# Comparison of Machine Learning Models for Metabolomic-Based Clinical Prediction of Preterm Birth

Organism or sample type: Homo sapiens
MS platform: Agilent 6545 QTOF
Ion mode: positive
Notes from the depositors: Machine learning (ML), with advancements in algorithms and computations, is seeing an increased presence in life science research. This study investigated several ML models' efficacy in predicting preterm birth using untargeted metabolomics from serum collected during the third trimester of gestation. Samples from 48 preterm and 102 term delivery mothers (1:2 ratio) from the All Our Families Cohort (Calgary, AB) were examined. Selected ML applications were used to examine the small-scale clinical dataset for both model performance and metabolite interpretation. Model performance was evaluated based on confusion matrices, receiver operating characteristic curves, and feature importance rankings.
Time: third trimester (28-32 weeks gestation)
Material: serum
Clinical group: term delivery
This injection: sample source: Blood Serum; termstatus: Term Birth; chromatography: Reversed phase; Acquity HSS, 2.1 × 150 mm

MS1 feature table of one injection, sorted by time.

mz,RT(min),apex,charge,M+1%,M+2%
573.364,9.44,9.2e2,1,34,-
360.147,9.44,8.4e2,-,-,-
234.185,9.44,7.7e2,-,-,-
157.575,9.44,5.7e2,-,-,-
417.146,9.44,4.8e2,-,-,-
366.164,9.44,2.0e3,1,34,-
178.088,9.44,1.2e3,-,-,-
231.174,9.44,7.0e2,-,-,-
332.331,9.44,6.9e2,-,-,-
57.069,9.44,4.6e2,-,-,-
421.117,9.45,6.1e2,-,-,-
258.080,9.45,5.6e2,-,-,-
418.305,9.45,4.7e2,-,-,-
305.208,9.45,1.6e3,1,22,-
367.208,9.45,1.3e3,-,-,-
485.145,9.45,1.3e3,-,-,-
329.208,9.45,9.8e2,-,-,-
463.163,9.45,5.1e2,-,-,-
248.201,9.45,4.9e2,-,-,-
325.176,9.46,6.4e2,-,-,-
505.315,9.46,1.4e3,2,52,-
666.446,9.46,7.6e2,-,-,-
478.291,9.47,7.1e2,-,-,-
277.177,9.47,5.4e2,-,-,-
143.959,9.47,4.7e2,-,-,-
665.443,9.48,2.3e3,-,-,-
337.104,9.49,2.2e3,-,-,-
295.188,9.49,1.3e3,-,-,-
660.487,9.49,8.3e2,-,-,-
387.271,9.49,5.8e2,-,-,-
502.838,9.49,1.1e3,2,61,-
481.326,9.49,6.4e2,-,-,-
483.303,9.50,1.7e3,2,53,-
309.166,9.51,4.7e2,-,-,-
359.219,9.51,2.5e3,1,19,-
332.138,9.51,1.4e3,-,-,-
317.172,9.51,7.3e2,-,-,-
227.201,9.51,7.1e2,-,-,-
215.582,9.51,5.2e2,-,-,-
310.156,9.51,5.1e2,-,-,-
334.136,9.51,5.1e2,-,-,-
319.225,9.52,1.0e3,-,-,-
341.208,9.52,1.2e3,-,-,-
480.825,9.53,1.2e3,-,-,-
350.127,9.53,5.2e2,-,-,-
622.420,9.55,8.4e2,-,-,-
287.633,9.55,5.9e2,-,-,-
209.154,9.56,9.1e2,-,-,-
288.633,9.56,5.8e2,-,-,-
200.201,9.56,5.8e2,-,-,-
621.417,9.57,2.6e3,-,-,-
461.289,9.57,2.0e3,-,-,-
616.461,9.57,9.0e2,-,-,-
458.812,9.58,1.4e3,2,59,-
482.323,9.58,8.9e2,-,-,-
566.320,9.59,1.2e3,1,26,-
383.166,9.59,6.4e2,-,-,-
291.647,9.60,8.9e2,2,36,-
622.389,9.60,6.3e2,2,59,-
377.192,9.60,6.3e2,-,-,-
461.791,9.60,1.1e3,2,33,-
347.161,9.61,1.0e3,-,-,-
279.156,9.61,7.5e2,-,-,-
250.179,9.61,1.2e3,-,-,-
677.442,9.61,5.1e2,-,-,-
485.310,9.62,1.0e3,1,29,-
271.137,9.62,6.8e2,-,-,-
313.096,9.63,9.3e2,-,-,-
481.276,9.63,6.5e2,-,-,-
335.218,9.63,5.7e2,-,-,-
363.177,9.63,7.2e2,-,-,-
284.331,9.63,6.8e2,-,-,-
367.208,9.63,6.3e2,-,-,-
597.898,9.63,5.7e2,2,71,-
359.218,9.64,1.6e3,1,22,-
311.126,9.64,5.8e2,-,-,-
500.273,9.65,1.7e3,1,25,-
179.107,9.65,1.2e3,-,-,-
258.623,9.65,1.1e3,-,-,-
448.289,9.65,6.9e2,-,-,-
285.101,9.65,4.8e2,-,-,-
577.391,9.65,2.8e3,-,-,-
291.231,9.65,1.8e3,1,20,-
600.376,9.66,6.9e2,2,86,-
235.168,9.66,5.7e2,-,-,-
123.043,9.66,5.4e2,-,-,-
425.214,9.66,5.1e2,-,-,-
578.363,9.66,9.0e2,-,-,-
439.276,9.67,2.2e3,2,43,-
605.386,9.67,7.0e2,-,-,-
502.292,9.67,2.8e3,1,26,-
436.799,9.67,1.4e3,2,44,-
572.435,9.67,9.3e2,1,37,-
524.273,9.67,7.6e2,-,-,-
270.624,9.67,5.3e2,-,-,-
423.198,9.68,5.5e2,-,-,-
503.322,9.68,5.0e2,-,-,-
347.218,9.68,8.2e2,-,-,-
578.393,9.69,7.9e2,-,-,-
293.151,9.69,6.8e2,-,-,-
